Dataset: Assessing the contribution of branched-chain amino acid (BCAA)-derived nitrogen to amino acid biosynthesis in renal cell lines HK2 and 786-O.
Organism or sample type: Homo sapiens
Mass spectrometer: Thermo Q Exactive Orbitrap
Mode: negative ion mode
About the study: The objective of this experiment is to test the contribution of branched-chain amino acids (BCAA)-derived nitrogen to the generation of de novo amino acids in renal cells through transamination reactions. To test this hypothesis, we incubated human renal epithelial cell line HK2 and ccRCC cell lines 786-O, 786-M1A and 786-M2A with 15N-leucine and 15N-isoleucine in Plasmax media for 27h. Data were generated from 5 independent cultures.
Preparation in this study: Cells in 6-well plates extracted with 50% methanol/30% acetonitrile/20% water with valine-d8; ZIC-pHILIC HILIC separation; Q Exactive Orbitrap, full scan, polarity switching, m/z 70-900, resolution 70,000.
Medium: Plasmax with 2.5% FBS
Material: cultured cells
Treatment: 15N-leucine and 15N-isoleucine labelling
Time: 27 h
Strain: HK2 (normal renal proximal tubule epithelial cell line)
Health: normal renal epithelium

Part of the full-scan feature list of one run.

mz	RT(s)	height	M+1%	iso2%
262.906	1042	1.2e6	-	-
96.988	1044	3.2e6	-	-
328.878	1044	1.1e6	-	-
185.971	1046	1.1e6	-	-
124.001	1048	1.3e6	-	-
101.989	1048	1.1e6	-	-
228.922	1048	1.0e6	-	-
394.850	1048	9.4e5	-	-
171.960	1049	3.9e6	-	-
277.924	1049	3.9e6	3	-
246.941	1049	3.0e6	-	-
376.905	1049	1.4e6	-	-
449.859	1049	1.1e6	-	-
182.988	1049	9.6e5	-	-
256.926	1050	2.8e6	-	-
343.895	1050	2.5e6	-	-
204.970	1050	2.1e6	-	-
526.825	1050	1.2e6	-	-
150.962	1050	9.5e5	-	-
344.876	1050	9.3e5	-	-
400.867	1051	1.2e8	5	2
334.895	1051	1.0e8	4	2
184.967	1051	4.2e7	-	-
166.957	1051	4.0e7	-	-
347.885	1051	3.5e7	6	-
268.923	1051	3.5e7	2	2
367.881	1051	3.0e7	5	-
612.795	1051	2.9e7	8	3
206.949	1051	2.7e7	3	2
506.830	1051	2.7e7	7	3
140.978	1051	1.7e7	2	2
272.921	1051	1.5e7	4	-
546.823	1051	1.4e7	6	4
484.849	1051	9.1e6	5	5
718.759	1051	8.3e6	11	4
559.813	1051	6.5e6	9	-
80.011	1051	6.1e6	-	-
665.777	1051	5.9e6	16	-
632.790	1051	5.1e6	8	-
96.988	1051	3.9e6	-	-
652.788	1051	3.4e6	9	69
401.369	1051	3.2e6	-	-
453.849	1051	3.1e6	-	-
190.954	1051	2.9e6	-	-
368.383	1051	2.8e6	54	-
296.918	1051	2.3e6	-	-
738.755	1051	2.2e6	17	-
310.934	1051	1.8e6	-	-
389.876	1051	1.7e6	-	-
613.297	1051	1.3e6	-	-
601.804	1051	1.2e6	-	-
560.315	1051	1.1e6	54	-
250.939	1051	9.8e5	-	-
482.870	1051	9.7e5	-	-
489.852	1051	9.5e5	-	-
696.777	1051	9.2e5	-	-
228.931	1053	1.5e8	2	1
162.959	1053	1.4e8	1	1
294.903	1053	8.3e7	4	2
188.939	1053	6.4e7	3	1
122.967	1053	4.0e7	-	-
440.859	1053	3.8e7	5	3
312.913	1053	2.5e7	4	2
144.975	1053	2.0e7	2	2
202.952	1053	4.7e6	-	-
378.885	1053	3.7e6	-	-
685.772	1053	3.6e6	16	-
348.387	1053	3.2e6	65	-
579.808	1053	2.7e6	-	-
590.813	1053	2.5e6	-	-
362.890	1053	2.5e6	-	-
270.942	1053	2.0e6	-	-
402.883	1053	1.8e6	-	-
145.983	1053	1.5e6	-	-
468.854	1053	1.1e6	-	-
666.279	1053	9.8e5	94	-
295.404	1053	9.4e5	-	-
303.908	1053	9.4e5	-	-
100.985	1054	6.9e7	-	-
314.899	1054	3.1e6	-	-
356.903	1054	2.8e6	-	-
416.898	1054	1.5e6	-	-
168.972	1054	1.2e6	-	-
364.872	1054	1.0e6	-	-
100.001	1055	1.0e6	-	-
116.959	1056	3.5e6	-	-
620.782	1056	2.1e6	-	-
567.800	1056	1.7e6	-	-
673.764	1056	1.6e6	22	-
640.776	1056	1.3e6	25	-
693.759	1056	1.0e6	26	-
461.836	1056	1.0e6	-	-
726.746	1056	9.6e5	-	-
167.960	1056	9.2e5	-	-
408.854	1058	7.5e6	11	-
375.868	1058	5.2e6	11	-
409.356	1058	9.7e5	83	-
355.872	1059	6.9e6	11	-
628.769	1059	6.4e6	10	8
562.797	1059	4.5e6	6	11
500.823	1059	3.2e6	8	12
734.733	1059	2.3e6	13	11
668.761	1059	1.5e6	-	-
606.787	1059	1.0e6	-	-
416.841	1060	2.3e7	5	6
456.833	1060	9.4e6	5	8
522.804	1060	7.6e6	6	8
328.887	1060	1.6e6	-	-
284.897	1060	1.5e6	-	-
310.877	1062	2.5e7	3	7
350.869	1062	2.1e7	3	7
578.771	1062	1.6e6	-	-
394.860	1062	1.4e6	-	-
383.855	1062	1.4e6	20	-
288.895	1063	4.1e6	5	-
538.778	1063	3.1e6	6	16
644.743	1063	2.1e6	10	19
363.859	1063	2.0e6	23	-
516.797	1063	1.8e6	-	-
293.898	1063	1.1e6	-	-
244.905	1064	3.1e7	3	7
204.912	1064	2.9e7	2	7
178.933	1064	1.4e7	1	7
432.814	1064	7.0e6	6	15
366.843	1064	6.0e6	4	15
472.807	1064	2.9e6	5	18
93.034	1064	1.8e6	-	-
222.923	1064	1.6e6	-	-
424.828	1064	1.4e6	-	-
372.877	1064	1.1e6	-	-
326.851	1065	7.7e6	4	14
200.941	1065	5.4e6	3	9
304.869	1065	1.7e6	-	-
156.951	1065	1.6e6	-	-
382.817	1065	1.2e6	-	-
554.752	1065	1.0e6	7	26
182.930	1067	9.9e6	3	8
260.879	1067	7.5e6	3	14
138.941	1067	6.4e6	-	-
160.949	1067	6.1e6	3	8
139.975	1067	4.2e6	-	-
448.788	1067	1.8e6	-	-
342.824	1067	1.3e6	-	-
118.957	1067	9.5e5	-	-
116.959	1068	1.2e7	-	-
220.886	1068	7.8e6	2	14
95.985	1068	3.0e6	-	-
90.971	1068	1.4e6	-	-
198.904	1068	1.1e6	-	-
100.985	1080	2.5e7	-	-
87.045	1080	9.4e5	-	-
96.969	1082	1.1e6	-	-
95.985	1082	1.0e6	-	-
91.022	1084	1.3e6	-	-
90.971	1091	2.9e6	-	-
94.980	1092	4.4e6	-	-
87.045	1094	9.8e5	-	-
156.942	1095	2.0e6	-	-
90.971	1096	3.2e6	-	-
101.060	1100	1.2e6	-	-
87.045	1100	9.2e5	-	-
115.076	1101	1.3e6	-	-
87.045	1105	9.5e5	-	-
94.980	1108	4.6e6	-	-
116.928	1108	9.7e5	-	-
91.022	1110	1.3e6	-	-
93.034	1111	1.9e6	-	-
94.993	1114	1.2e6	-	-
87.045	1114	9.5e5	-	-
94.980	1119	4.6e6	-	-
96.969	1120	1.2e6	-	-
94.993	1122	1.3e6	-	-
94.980	1123	5.0e6	-	-
116.928	1123	1.2e6	-	-
90.971	1124	3.7e6	-	-
100.985	1126	6.6e6	-	-
100.985	1132	6.1e6	-	-
94.993	1135	1.3e6	-	-
156.942	1139	1.2e6	-	-
96.969	1139	1.1e6	-	-
91.022	1141	1.3e6	-	-
90.971	1143	4.0e6	-	-
90.971	1153	4.2e6	-	-
94.993	1154	1.5e6	-	-
172.957	1154	9.9e5	-	-
100.985	1156	3.9e6	-	-
91.022	1156	1.3e6	-	-
94.993	1164	1.5e6	-	-
90.971	1169	4.2e6	-	-
172.957	1170	9.9e5	-	-
100.985	1179	3.7e6	-	-
94.993	1187	1.7e6	-	-
100.985	1197	3.1e6	-	-
172.957	1197	9.1e5	-	-
87.045	1199	9.3e5	-	-
94.980	1201	4.6e6	-	-
90.971	1204	4.4e6	-	-
91.022	1207	1.3e6	-	-
94.993	1213	1.9e6	-	-
94.980	1229	4.5e6	-	-
100.985	1234	2.7e6	-	-
90.971	1243	4.4e6	-	-
94.993	1244	2.1e6	-	-
100.985	1247	2.7e6	-	-
90.971	1249	4.5e6	-	-
94.980	1251	4.7e6	-	-
100.985	1251	2.6e6	-	-
90.971	1253	4.4e6	-	-
100.985	1258	2.6e6	-	-
94.980	1264	4.7e6	-	-
94.980	1267	4.5e6	-	-
90.971	1269	3.6e6	-	-
91.022	1276	1.3e6	-	-
162.959	1285	1.0e7	-	-
100.985	1285	9.9e6	1	1
116.928	1285	9.5e6	-	-
194.905	1285	7.9e6	-	-
228.931	1285	7.0e6	-	-
184.967	1285	3.8e6	-	-
188.938	1285	3.3e6	-	-
122.967	1285	2.5e6	-	-
334.895	1285	2.5e6	-	-
294.902	1285	2.4e6	-	-
166.957	1285	2.1e6	-	-
400.867	1285	2.0e6	-	-
156.942	1285	1.6e6	-	-
140.978	1285	1.4e6	-	-
206.949	1285	1.4e6	-	-
195.905	1285	1.2e6	6	-
268.923	1285	1.1e6	-	-
117.928	1285	1.0e6	-	-
146.965	1288	9.5e5	-	-
90.971	1293	2.1e6	-	-
146.965	1298	9.5e5	-	-
116.928	1302	1.2e6	-	-
105.936	1306	1.3e6	-	-
90.971	1314	1.7e6	-	-
87.045	1314	9.5e5	-	-
93.034	1332	2.1e6	-	-
94.980	1335	4.2e6	-	-
105.936	1335	1.2e6	-	-
100.985	1336	2.0e6	-	-
87.045	1338	9.5e5	-	-
157.123	1344	9.2e5	-	-
105.936	1349	1.3e6	-	-
100.985	1355	2.0e6	-	-
94.980	1357	4.2e6	-	-
105.936	1362	1.2e6	-	-
87.045	1368	9.5e5	-	-
143.107	1380	9.5e5	-	-
94.980	1388	4.1e6	-	-
94.980	1394	4.2e6	-	-
105.936	1394	1.2e6	-	-
100.985	1406	1.8e6	-	-
87.045	1410	9.3e5	-	-
94.980	1421	4.0e6	-	-
100.985	1429	1.7e6	-	-
91.022	1436	1.2e6	-	-
100.985	1437	1.7e6	-	-
94.980	1438	4.0e6	-	-
87.045	1456	9.2e5	-	-
91.022	1469	1.2e6	-	-
87.045	1469	9.5e5	-	-
100.985	1472	1.6e6	-	-
105.936	1477	1.1e6	1	-
91.022	1486	1.2e6	-	-
87.045	1486	9.6e5	-	-
94.980	1495	3.8e6	-	-
